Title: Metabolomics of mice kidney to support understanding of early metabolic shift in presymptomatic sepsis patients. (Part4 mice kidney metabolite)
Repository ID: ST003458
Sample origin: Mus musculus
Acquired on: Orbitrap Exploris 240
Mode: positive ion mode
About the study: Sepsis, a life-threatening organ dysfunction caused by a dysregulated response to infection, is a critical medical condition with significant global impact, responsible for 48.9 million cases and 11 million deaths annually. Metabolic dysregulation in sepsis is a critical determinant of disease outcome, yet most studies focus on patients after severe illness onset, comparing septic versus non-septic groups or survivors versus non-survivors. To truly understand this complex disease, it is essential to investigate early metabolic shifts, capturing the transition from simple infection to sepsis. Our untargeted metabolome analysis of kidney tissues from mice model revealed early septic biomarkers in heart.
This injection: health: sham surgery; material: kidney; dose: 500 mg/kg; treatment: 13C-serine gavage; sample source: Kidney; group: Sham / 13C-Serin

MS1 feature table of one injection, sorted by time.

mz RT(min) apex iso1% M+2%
332.331 8.99 3.0e5 - -
207.174 8.99 1.5e5 - -
250.178 8.99 1.4e5 - -
217.143 9.00 3.3e5 - -
277.237 9.00 3.1e5 - -
382.837 9.00 2.1e5 - -
553.408 9.00 1.8e5 - -
83.060 9.00 1.4e5 - -
288.922 9.00 1.3e5 - -
425.363 9.00 1.3e5 - -
399.235 9.01 7.3e5 - -
309.204 9.01 1.7e5 - -
226.141 9.01 1.5e5 - -
281.247 9.01 1.4e5 - -
269.211 9.01 1.3e5 - -
359.243 9.02 3.6e5 - -
253.216 9.02 1.6e5 - -
271.227 9.04 1.3e6 20 -
285.242 9.04 8.3e5 - -
293.209 9.04 2.7e5 - -
275.258 9.05 6.8e5 - -
292.285 9.05 6.5e5 - -
355.215 9.05 3.4e5 - -
659.482 9.05 2.1e5 - -
399.179 9.05 2.0e5 - -
116.071 9.05 1.5e5 - -
275.222 9.06 6.8e5 - -
415.247 9.06 3.1e5 - -
183.174 9.06 2.6e5 - -
183.078 9.06 1.4e5 - -
174.128 9.06 1.4e5 - -
251.070 9.06 1.4e5 - -
397.237 9.07 6.8e5 - -
316.285 9.07 5.7e5 - -
392.281 9.07 5.3e5 - -
406.297 9.07 3.4e5 - -
375.255 9.07 2.6e5 - -
315.196 9.07 2.5e5 - -
135.080 9.07 2.3e5 - -
460.780 9.07 1.7e5 - -
396.241 9.07 1.6e5 - -
388.254 9.07 1.5e5 - -
231.159 9.07 1.4e5 - -
123.092 9.07 1.3e5 - -
719.492 9.08 7.1e5 40 -
357.245 9.08 4.3e5 - -
748.929 9.08 2.9e5 - -
116.986 9.08 2.3e5 - -
304.248 9.08 2.0e5 - -
659.984 9.08 1.8e5 - -
222.112 9.08 1.7e5 - -
131.070 9.08 1.4e5 - -
727.477 9.09 3.2e5 - -
835.396 9.09 2.1e5 - -
128.071 9.09 1.3e5 - -
283.175 9.09 1.3e5 - -
344.228 9.10 1.7e5 - -
450.825 9.10 1.6e5 - -
321.167 9.11 6.5e5 - -
297.082 9.11 4.4e5 - -
750.663 9.11 2.5e5 - -
251.047 9.11 2.1e5 - -
288.225 9.11 1.9e5 - -
200.201 9.12 1.2e6 - -
946.508 9.12 2.5e5 - -
592.129 9.12 2.3e5 - -
167.091 9.12 2.1e5 - -
793.363 9.12 2.0e5 - -
209.154 9.12 1.5e5 - -
163.112 9.13 2.4e5 - -
115.039 9.13 1.7e5 - -
553.408 9.13 1.6e5 - -
263.889 9.13 1.3e5 - -
363.320 9.15 6.3e5 - -
421.323 9.15 6.1e5 - -
747.457 9.15 2.4e5 - -
278.888 9.15 1.5e5 - -
708.532 9.16 1.4e5 - -
423.242 9.17 5.4e5 - -
793.591 9.17 2.6e5 - -
88.968 9.17 2.4e5 - -
683.295 9.17 2.0e5 - -
421.223 9.18 1.1e6 21 -
416.268 9.18 9.6e5 - -
459.179 9.18 8.3e5 - -
247.227 9.18 8.0e5 - -
319.284 9.18 8.0e5 - -
747.826 9.18 6.3e5 - -
710.235 9.18 3.9e5 - -
141.102 9.18 1.7e5 - -
675.510 9.19 8.5e5 - -
711.932 9.19 5.3e5 - -
837.330 9.19 4.1e5 - -
709.035 9.19 3.2e5 - -
709.685 9.19 3.2e5 - -
742.771 9.19 3.2e5 - -
713.131 9.19 2.0e5 - -
291.253 9.20 1.2e6 - -
747.879 9.20 6.4e5 - -
713.181 9.20 4.3e5 - -
326.378 9.20 4.2e5 - -
255.232 9.20 3.7e5 - -
676.651 9.20 3.3e5 - -
837.271 9.20 3.3e5 - -
712.783 9.20 2.6e5 - -
484.385 9.20 2.4e5 - -
746.879 9.21 8.1e5 - -
746.299 9.21 7.8e5 - -
308.280 9.21 6.2e5 - -
711.980 9.21 5.3e5 48 -
352.306 9.21 5.2e5 - -
335.279 9.21 5.1e5 - -
835.392 9.21 5.1e5 - -
835.277 9.21 4.2e5 - -
837.505 9.21 4.2e5 78 -
396.332 9.21 3.8e5 - -
790.479 9.21 3.7e5 - -
742.823 9.21 3.4e5 - -
749.611 9.21 3.3e5 - -
440.359 9.21 2.9e5 - -
422.312 9.21 2.2e5 - -
273.185 9.22 1.3e6 - -
709.486 9.22 1.1e6 - -
709.135 9.22 1.0e6 - -
886.478 9.22 1.0e6 28 -
834.098 9.22 9.3e5 - -
886.103 9.22 8.3e5 - -
835.510 9.22 8.0e5 - -
749.454 9.22 7.8e5 - -
710.536 9.22 6.9e5 - -
791.035 9.22 6.8e5 45 -
790.978 9.22 6.6e5 43 -
790.923 9.22 6.1e5 - -
789.094 9.22 5.9e5 - -
835.627 9.22 5.8e5 - -
712.131 9.22 4.0e5 - -
712.231 9.22 3.8e5 - -
675.797 9.22 2.8e5 - -
708.486 9.22 2.3e5 - -
742.878 9.22 2.3e5 - -
709.385 9.23 1.5e6 40 -
709.536 9.23 9.0e5 - -
709.586 9.23 8.1e5 - -
834.039 9.23 8.0e5 - -
945.376 9.23 7.6e5 - -
945.176 9.23 6.9e5 - -
788.373 9.23 5.8e5 - -
749.348 9.23 5.6e5 - -
745.668 9.23 5.5e5 - -
711.880 9.23 5.4e5 - -
833.981 9.23 5.2e5 - -
790.368 9.23 4.4e5 - -
745.564 9.23 4.1e5 - -
837.388 9.23 3.8e5 - -
837.567 9.23 3.6e5 - -
675.367 9.23 3.3e5 - -
790.703 9.23 2.8e5 - -
834.157 9.24 1.3e6 - -
788.261 9.24 1.1e6 - -
787.760 9.24 9.9e5 209 -
675.557 9.24 7.8e5 - -
675.606 9.24 6.9e5 - -
787.649 9.24 4.7e5 - -
787.094 9.24 4.4e5 - -
745.876 9.24 4.3e5 - -
788.483 9.24 3.7e5 133 -
792.309 9.24 3.6e5 - -
886.042 9.24 3.3e5 - -
889.851 9.24 3.3e5 - -
705.683 9.24 3.2e5 - -
886.353 9.25 1.5e6 - -
787.815 9.25 1.5e6 140 -
834.451 9.25 1.4e6 44 -
886.291 9.25 1.4e6 - -
394.280 9.25 1.3e6 18 -
675.701 9.25 1.3e6 23 -
487.232 9.25 1.2e6 - -
834.569 9.25 1.2e6 54 -
834.510 9.25 9.7e5 - -
886.604 9.25 9.1e5 70 -
886.229 9.25 9.0e5 - -
791.089 9.25 8.9e5 - -
886.541 9.25 8.2e5 - -
675.654 9.25 8.0e5 - -
787.704 9.25 7.4e5 - -
710.484 9.25 7.1e5 - -
945.310 9.25 6.2e5 94 -
746.931 9.25 6.1e5 - -
749.506 9.25 5.7e5 - -
789.316 9.25 5.6e5 - -
750.504 9.25 5.5e5 - -
837.684 9.25 5.4e5 52 -
945.576 9.25 4.3e5 - -
786.983 9.25 4.2e5 - -
946.908 9.25 4.0e5 - -
946.775 9.25 3.8e5 - -
710.637 9.25 3.7e5 - -
749.035 9.25 3.5e5 - -
637.469 9.25 3.5e5 - -
750.768 9.25 3.4e5 - -
793.531 9.25 3.2e5 - -
415.210 9.25 3.2e5 - -
787.147 9.25 3.0e5 - -
751.452 9.25 2.8e5 - -
836.685 9.25 2.6e5 - -
752.134 9.25 2.5e5 - -
788.595 9.25 2.4e5 165 -
292.248 9.27 1.2e6 - -
746.774 9.27 1.2e6 61 28
709.085 9.27 1.1e6 - -
465.249 9.27 1.1e6 - -
710.434 9.27 1.0e6 - -
789.259 9.27 9.1e5 - -
945.511 9.27 8.1e5 31 -
834.627 9.27 7.6e5 - -
363.311 9.27 6.6e5 - -
887.668 9.27 6.3e5 - -
788.316 9.27 5.8e5 - -
886.667 9.27 5.6e5 - -
109.101 9.27 5.2e5 - -
95.085 9.27 5.2e5 - -
790.812 9.27 5.2e5 89 -
835.746 9.27 5.1e5 - -
318.245 9.27 5.1e5 - -
675.462 9.27 4.8e5 - -
203.086 9.27 4.4e5 - -
745.722 9.27 4.2e5 - -
323.200 9.27 4.2e5 - -
889.785 9.27 3.9e5 - -
838.740 9.27 3.8e5 - -
790.536 9.27 3.6e5 200 -
301.218 9.27 3.5e5 - -
750.661 9.27 3.1e5 - -
789.539 9.27 2.8e5 - -
306.264 9.27 2.6e5 - -
784.036 9.27 2.2e5 - -
886.416 9.28 1.3e6 25 -
746.826 9.28 1.2e6 - -
789.204 9.28 9.9e5 - -
675.748 9.28 8.0e5 - -
945.442 9.28 7.1e5 - -
749.242 9.28 7.1e5 - -
749.295 9.28 7.1e5 - -
945.243 9.28 7.0e5 - -
749.557 9.28 6.4e5 51 -
713.030 9.28 5.2e5 - -
789.427 9.28 4.7e5 - -
946.645 9.28 4.4e5 - -
310.238 9.28 4.4e5 - -
745.773 9.28 4.3e5 - -
787.202 9.28 4.2e5 - -
201.185 9.28 3.1e5 - -
792.367 9.28 2.8e5 - -
792.421 9.28 2.5e5 - -
748.036 9.28 2.5e5 - -
746.352 9.29 1.3e6 - -
268.227 9.29 9.7e5 - -
789.037 9.29 8.7e5 116 -
191.179 9.29 8.2e5 - -
789.148 9.29 7.8e5 - -
747.562 9.29 6.4e5 - -
746.299 9.29 6.2e5 - -
749.401 9.29 5.3e5 - -
711.383 9.29 4.6e5 - -
712.083 9.29 3.8e5 - -
233.190 9.29 3.4e5 - -
835.155 9.29 3.4e5 - -
886.166 9.30 5.7e5 - -
747.931 9.30 4.7e5 - -
746.983 9.30 3.6e5 - -
745.509 9.30 3.4e5 - -
373.306 9.31 7.2e5 - -
887.790 9.31 4.4e5 - -
747.507 9.31 3.8e5 - -
792.255 9.31 3.6e5 - -
886.729 9.31 2.5e5 - -
790.644 9.32 3.4e5 - -
790.481 9.32 3.2e5 - -
788.537 9.32 2.1e5 - -
712.032 9.33 4.1e5 - -
793.587 9.33 3.5e5 - -
709.633 9.33 3.1e5 - -
750.613 9.33 1.7e5 - -
429.319 9.34 6.3e5 - -
531.257 9.34 5.8e5 - -
710.284 9.34 4.6e5 - -
887.852 9.34 2.1e5 - -
387.274 9.35 5.5e5 - -
752.291 9.35 3.0e5 - -
945.509 9.37 3.0e5 - -
247.227 9.38 5.1e5 - -
395.277 9.38 2.1e5 - -
269.210 9.38 1.6e5 - -
253.216 9.40 2.4e5 - -
271.227 9.40 2.2e5 - -
179.064 9.40 1.5e5 - -
267.268 9.41 3.2e5 - -
473.345 9.41 2.4e5 - -
405.285 9.42 7.4e5 - -
377.346 9.42 6.8e5 - -
390.358 9.42 4.4e5 30 -
741.459 9.42 1.5e5 93 -
739.606 9.43 5.3e5 53 -
271.190 9.43 4.1e5 - -
344.227 9.43 3.1e5 - -
719.445 9.43 2.9e5 73 -
402.339 9.43 2.6e5 - -
945.375 9.43 2.2e5 - -
293.173 9.43 2.1e5 - -
288.217 9.43 1.9e5 - -
413.251 9.43 1.7e5 - -
371.327 9.45 1.3e6 24 -
697.432 9.45 3.7e5 87 -
393.309 9.45 3.1e5 - -
364.227 9.45 2.0e5 - -
335.279 9.45 1.5e5 - -
747.929 9.45 1.4e5 - -
675.419 9.46 6.8e5 65 -
615.957 9.46 2.2e5 - -
407.294 9.46 1.6e5 - -
592.373 9.47 1.3e6 31 -
653.406 9.47 8.0e5 91 -
834.096 9.47 1.7e5 - -
631.393 9.48 1.1e6 78 -
609.380 9.51 1.5e6 66 -
660.488 9.52 1.9e5 - -
556.442 9.53 1.4e6 37 -
636.399 9.53 1.2e6 38 -
258.243 9.53 8.9e5 18 -
616.462 9.53 3.0e5 - -
615.456 9.53 2.5e5 - -
572.437 9.54 3.2e5 - -
280.225 9.54 2.4e5 - -
395.277 9.54 1.9e5 - -
601.440 9.54 1.5e5 - -
355.285 9.54 1.3e5 - -
107.070 9.55 1.0e6 - -
425.215 9.55 9.2e5 24 -
329.160 9.55 7.7e5 18 -
528.411 9.55 3.3e5 - -
269.209 9.55 2.5e5 - -
264.253 9.55 2.4e5 - -
361.222 9.55 2.0e5 - -
408.254 9.55 1.5e5 - -
484.385 9.56 4.3e5 - -
680.426 9.57 9.0e5 33 -
600.468 9.57 6.3e5 33 -
440.358 9.57 4.7e5 - -
579.427 9.57 1.7e5 60 -
291.253 9.58 1.2e6 18 -
396.332 9.58 5.2e5 - -
308.280 9.58 4.7e5 - -
335.279 9.58 4.7e5 - -
352.306 9.58 4.5e5 - -
433.777 9.58 2.4e5 65 -
284.331 9.59 6.2e5 21 -
936.569 9.59 4.6e5 52 -
330.337 9.60 5.8e5 - -
724.452 9.60 4.2e5 35 -
644.495 9.60 2.3e5 - -
793.594 9.60 1.5e5 - -
455.288 9.62 9.8e5 54 -
892.543 9.62 7.8e5 58 19
341.172 9.62 3.0e5 - -
787.984 9.62 1.5e5 - -
298.274 9.62 1.4e5 - -
848.516 9.63 1.0e6 48 15
433.275 9.63 3.8e5 - -
320.243 9.63 1.9e5 - -
768.479 9.64 1.4e5 - -
804.490 9.65 1.3e6 55 -
746.509 9.65 1.9e5 - -
452.280 9.65 1.8e5 - -
241.216 9.65 1.8e5 - -
422.311 9.66 1.1e6 25 -
405.285 9.66 7.9e5 24 -
397.305 9.66 3.6e5 35 -
375.290 9.66 3.5e5 43 -
387.274 9.66 1.9e5 - -
395.277 9.66 1.8e5 - -
593.944 9.66 1.8e5 - -
376.297 9.66 1.4e5 - -
355.285 9.66 1.3e5 - -
760.464 9.67 1.4e6 48 14
318.264 9.67 5.3e5 19 -
496.306 9.67 2.3e5 - -
121.101 9.67 1.4e5 - -
203.128 9.68 1.4e6 12 -
716.437 9.68 1.3e6 44 12
185.117 9.68 9.3e5 - -
231.159 9.68 7.5e5 - -
325.178 9.68 2.5e5 - -
227.164 9.68 2.4e5 - -
139.112 9.68 2.1e5 - -
199.133 9.68 1.8e5 - -
672.411 9.69 1.0e6 44 -
585.362 9.69 2.1e5 - -
301.216 9.69 1.3e5 - -
628.385 9.71 8.1e5 41 14
593.443 9.71 2.3e5 - -
